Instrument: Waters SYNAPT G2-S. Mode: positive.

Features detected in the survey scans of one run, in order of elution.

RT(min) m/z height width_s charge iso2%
6.86 254.102 8.2e2 29 - -
6.86 316.221 3.9e2 7 - -
6.86 215.139 3.8e2 7 - -
6.87 362.215 1.8e3 8 1 -
6.87 422.100 1.4e3 12 1 -
6.87 224.128 1.3e3 8 - -
6.87 307.077 1.1e3 6 - -
6.87 283.128 8.3e2 8 - -
6.87 342.190 7.5e2 7 - -
6.87 236.148 6.2e2 5 - -
6.87 182.092 5.3e2 15 - -
6.87 172.060 4.6e2 7 - -
6.87 688.203 3.8e2 20 - -
6.89 341.170 1.2e3 6 - -
6.89 196.097 1.0e3 7 - -
6.89 175.119 9.7e2 10 - -
6.89 332.205 7.6e2 10 - -
6.89 199.118 5.8e2 10 - -
6.91 157.097 1.3e3 16 - -
6.91 116.070 1.1e3 21 - -
6.91 291.104 8.4e2 6 - -
6.91 247.128 7.9e2 12 - -
6.91 158.092 7.7e2 19 - -
6.91 201.123 6.6e2 13 - -
6.91 115.086 6.5e2 15 - -
6.91 762.216 4.3e2 18 - -
6.91 362.054 3.9e2 7 - -
6.92 166.086 1.5e3 10 - -
6.92 295.164 1.4e3 7 - -
6.92 326.171 1.4e3 13 - -
6.92 240.268 1.3e3 43 1 -
6.92 291.143 8.6e2 5 - -
6.92 326.181 5.6e2 12 - -
6.94 276.154 5.9e2 5 - -
6.96 345.091 1.1e3 8 - -
6.96 152.033 1.0e3 5 - -
6.96 149.026 1.0e3 8 - -
6.96 166.053 8.3e2 8 - -
6.96 319.094 8.2e2 7 1 -
6.96 210.076 8.1e2 10 - -
6.96 213.134 4.9e2 8 - -
6.96 550.626 4.7e2 21 - -
6.96 347.096 4.3e2 4 - -
6.98 526.174 9.2e2 5 - -
6.98 171.064 7.4e2 6 - -
6.98 182.081 7.3e2 25 - -
6.98 547.104 4.9e2 6 - -
6.98 531.130 4.8e2 4 - -
6.98 132.011 4.0e2 11 - -
6.98 327.171 3.9e2 9 - -
6.98 443.113 3.8e2 7 - -
6.99 281.112 4.2e2 6 - -
7.02 126.055 1.2e3 13 - -
7.02 519.115 9.8e2 8 - -
7.02 491.098 8.6e2 10 - -
7.02 302.086 7.7e2 11 - -
7.02 189.033 7.0e2 5 - -
7.02 761.227 6.4e2 13 - -
7.02 227.091 5.7e2 7 - -
7.02 171.094 5.2e2 12 - -
7.02 280.138 4.3e2 9 - -
7.02 688.197 3.9e2 35 - -
7.04 169.060 1.8e3 10 - -
7.04 280.091 1.0e3 9 - -
7.04 331.161 7.2e2 11 - -
7.04 325.175 4.1e2 11 - -
7.06 259.165 1.9e3 21 1 -
7.06 279.133 1.3e3 10 - -
7.06 338.170 1.1e3 6 - -
7.06 348.069 6.1e2 11 - -
7.06 315.085 4.2e2 6 - -
7.07 130.050 1.5e3 9 - -
7.07 233.150 1.1e3 8 - -
7.07 345.175 6.5e2 11 - -
7.07 167.034 5.0e2 13 - -
7.07 311.120 4.7e2 5 - -
7.07 487.508 4.1e2 16 - -
7.07 226.155 4.0e2 11 - -
7.09 497.133 9.1e2 12 1 -
7.09 242.084 4.7e2 9 - -
7.09 175.144 4.6e2 10 - -
7.09 197.081 4.3e2 11 - -
7.09 197.044 4.3e2 11 - -
7.11 350.101 1.6e3 10 - -
7.11 535.088 1.2e3 5 - -
7.11 332.095 1.1e3 10 - -
7.11 275.069 9.2e2 10 - -
7.11 187.108 9.0e2 8 - -
7.11 395.095 6.0e2 5 - -
7.11 170.081 5.9e2 8 - -
7.12 362.216 1.8e3 5 1 -
7.12 379.120 1.3e3 16 - -
7.12 292.102 1.1e3 10 - -
7.12 302.182 7.0e2 17 - -
7.12 610.319 6.4e2 9 - -
7.12 611.183 5.7e2 44 - -
7.12 121.028 5.0e2 12 - -
7.12 137.060 4.1e2 7 - -
7.12 408.148 3.8e2 8 - -
7.14 330.190 8.6e2 9 - -
7.14 256.080 5.3e2 15 - -
7.14 128.071 5.1e2 23 - -
7.14 270.064 4.5e2 10 - -
7.16 550.630 4.8e2 8 - -
7.18 316.176 1.1e3 9 - -
7.18 126.102 6.6e2 11 - -
7.18 109.076 6.2e2 18 - -
7.18 342.140 4.7e2 11 - -
7.19 175.082 6.9e2 8 - -
7.19 239.139 6.5e2 8 - -
7.19 201.125 5.1e2 4 - -
7.19 267.171 4.0e2 6 - -
7.21 626.315 8.0e2 13 1 -
7.23 305.089 1.7e3 8 - -
7.23 267.719 5.3e2 13 - -
7.23 267.482 5.0e2 7 - -
7.24 302.087 7.0e2 9 - -
7.24 267.670 6.6e2 8 - -
7.24 377.146 4.1e2 8 - -
7.26 346.123 4.6e2 8 - -
7.26 267.562 4.4e2 15 - -
7.26 267.599 4.2e2 8 - -
7.29 267.637 8.8e2 17 - -
7.29 296.066 8.1e2 7 1 -
7.29 267.623 8.0e2 10 - -
7.29 524.235 6.7e2 5 - -
7.29 267.695 6.1e2 9 - -
7.31 184.073 9.7e2 8 - -
7.31 267.582 6.2e2 9 - -
7.31 342.138 5.6e2 15 - -
7.32 118.086 8.5e2 8 - -
7.32 426.197 6.6e2 4 - -
7.32 360.150 6.2e2 22 - -
7.32 190.017 6.1e2 7 - -
7.32 267.494 4.5e2 10 - -
7.34 126.055 1.3e3 11 1 -
7.34 226.107 8.6e2 9 - -
7.34 127.039 8.1e2 16 - -
7.34 345.176 5.8e2 6 - -
7.34 304.151 5.5e2 10 - -
7.34 303.166 4.8e2 9 - -
7.34 324.128 4.7e2 19 - -
7.34 762.222 4.4e2 24 - -
7.36 254.102 1.8e3 8 1 -
7.36 330.190 1.2e3 6 - -
7.36 327.154 1.1e3 6 - -
7.36 357.212 9.6e2 7 - -
7.36 292.102 9.3e2 7 - -
7.36 356.170 6.9e2 4 - -
7.36 276.118 5.9e2 4 - -
7.36 242.104 5.5e2 3 - -
7.36 283.127 5.5e2 9 - -
7.36 314.159 5.4e2 8 - -
7.36 341.170 5.4e2 4 - -
7.36 198.113 5.4e2 7 - -
7.36 156.066 4.7e2 7 - -
7.36 167.034 4.6e2 7 - -
7.36 285.145 4.1e2 7 - -
7.36 738.377 4.1e2 9 - -
7.38 282.151 1.5e3 9 - -
7.38 171.113 1.4e3 5 - -
7.38 357.166 1.3e3 7 1 -
7.38 331.161 1.3e3 6 - -
7.38 132.066 1.2e3 7 - -
7.38 459.196 1.1e3 4 1 -
7.38 147.113 1.0e3 6 - -
7.38 213.123 7.4e2 7 - -
7.38 210.112 6.5e2 9 - -
7.38 332.094 6.2e2 8 - -
7.38 208.027 6.2e2 7 - -
7.38 248.113 3.8e2 7 - -
7.39 296.160 1.2e3 11 - -
7.39 196.061 6.6e2 10 - -
7.39 259.100 4.4e2 5 - -
7.39 232.118 4.3e2 7 - -
7.39 153.102 4.3e2 6 - -
7.39 250.126 4.1e2 15 - -
7.39 181.086 4.0e2 8 - -
7.39 408.148 4.0e2 7 - -
7.41 262.128 1.7e3 7 - -
7.41 393.168 1.6e3 5 1 -
7.41 275.160 8.2e2 7 - -
7.41 835.227 5.3e2 5 - -
7.41 342.136 4.9e2 5 - -
7.41 226.127 4.8e2 17 - -
7.41 221.128 4.7e2 21 - -
7.41 166.123 4.1e2 6 - -
7.41 163.075 4.0e2 7 - -
7.41 269.117 3.9e2 8 - -
7.43 267.651 6.6e2 12 - -
7.43 267.731 6.2e2 5 - -
7.43 164.107 5.4e2 12 - -
7.43 110.096 5.1e2 18 - -
7.43 134.097 5.0e2 7 - -
7.43 267.505 4.4e2 9 - -
7.43 644.184 3.9e2 6 - -
7.44 267.677 9.4e2 8 - -
7.44 267.589 5.7e2 20 - -
7.44 267.223 5.3e2 5 - -
7.44 267.632 4.3e2 15 - -
